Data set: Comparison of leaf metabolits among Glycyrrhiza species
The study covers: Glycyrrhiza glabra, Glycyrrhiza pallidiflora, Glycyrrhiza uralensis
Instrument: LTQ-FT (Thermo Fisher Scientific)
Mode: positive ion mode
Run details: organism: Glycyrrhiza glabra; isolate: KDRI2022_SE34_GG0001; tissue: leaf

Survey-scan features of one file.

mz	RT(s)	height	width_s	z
810.417	70	2.8e4	13	2
810.908	300	6.3e4	14	-
308.001	303	2.9e4	7	-
423.955	306	5.9e4	8	-
394.974	306	3.3e4	6	-
208.039	307	1.0e5	13	-
610.284	307	5.7e4	31	-
296.971	307	5.6e4	8	-
280.991	307	4.3e4	10	1
325.143	307	2.7e4	14	-
280.988	308	6.6e4	11	1
213.018	308	6.4e4	11	-
483.905	308	4.7e4	10	-
265.013	308	4.6e4	9	-
410.951	308	4.3e4	9	-
281.994	308	4.2e4	7	-
439.933	308	4.0e4	8	-
208.036	308	3.9e4	13	-
208.038	310	3.3e4	13	-
265.018	310	3.0e4	12	-
267.008	310	2.6e4	13	-
213.015	310	2.5e4	12	-
265.011	311	5.3e4	13	-
235.181	316	2.6e4	10	-
378.035	318	4.3e4	15	-
376.038	322	8.4e4	19	-
810.416	322	3.7e4	37	2
309.998	322	2.8e4	6	-
325.144	322	2.6e4	12	-
378.035	324	6.8e4	17	1
235.181	325	4.7e4	13	1
680.225	327	3.7e4	6	-
287.162	330	8.2e4	15	1
1139.653	330	7.5e4	14	1
632.650	331	3.1e4	8	-
647.237	331	2.7e4	17	-
548.688	331	2.7e4	8	-
410.986	333	3.9e4	8	-
578.909	333	3.7e4	8	-
494.947	333	2.9e4	8	-
662.870	334	3.2e4	9	-
746.832	334	2.9e4	8	-
585.941	336	2.8e4	8	-
526.757	336	2.6e4	11	-
964.538	338	6.1e4	7	-
1048.499	338	4.1e4	9	-
962.540	338	4.1e4	11	-
669.673	338	3.0e4	9	-
585.711	338	2.8e4	11	-
694.681	338	2.7e4	12	-
610.719	338	2.7e4	15	-
442.796	338	2.7e4	15	-
794.617	339	1.0e5	9	1
460.768	339	9.6e4	10	-
290.841	339	8.3e4	10	-
878.579	339	6.8e4	9	-
376.807	339	6.3e4	12	-
880.576	339	5.0e4	9	-
290.845	339	4.3e4	10	-
290.850	339	4.1e4	10	-
1046.500	339	3.5e4	10	-
542.712	339	3.4e4	10	-
710.621	339	3.1e4	9	-
626.667	339	2.8e4	9	-
651.796	339	2.7e4	10	-
458.765	339	2.7e4	14	-
798.612	339	2.6e4	7	-
292.846	340	8.9e4	10	-
716.621	340	7.4e4	6	-
594.703	340	6.0e4	6	-
374.799	340	4.6e4	12	-
458.756	340	3.1e4	12	-
630.689	340	3.0e4	7	-
882.575	340	2.7e4	7	-
208.884	340	2.7e4	10	-
206.884	342	4.3e4	15	-
206.886	343	9.4e4	15	-
206.883	343	4.7e4	15	-
213.075	346	6.3e4	5	-
378.035	350	4.2e4	8	-
598.139	356	6.5e4	10	-
560.182	356	4.5e4	7	1
476.198	362	8.5e4	12	-
638.251	362	4.3e4	9	-
564.214	365	1.2e5	10	-
455.117	365	8.9e4	10	-
439.143	365	6.0e4	10	-
490.213	365	3.5e4	10	-
490.177	367	1.2e5	12	1
504.193	367	8.9e4	10	-
395.095	367	3.9e4	14	-
379.121	369	2.6e4	13	-
324.115	372	4.2e4	11	-
365.105	372	4.2e4	11	-
1189.436	372	2.9e4	9	-
533.194	374	6.8e4	11	-
810.918	374	3.8e4	20	-
555.176	374	2.6e4	11	-
681.220	376	1.1e5	8	-
1031.329	376	8.2e4	6	-
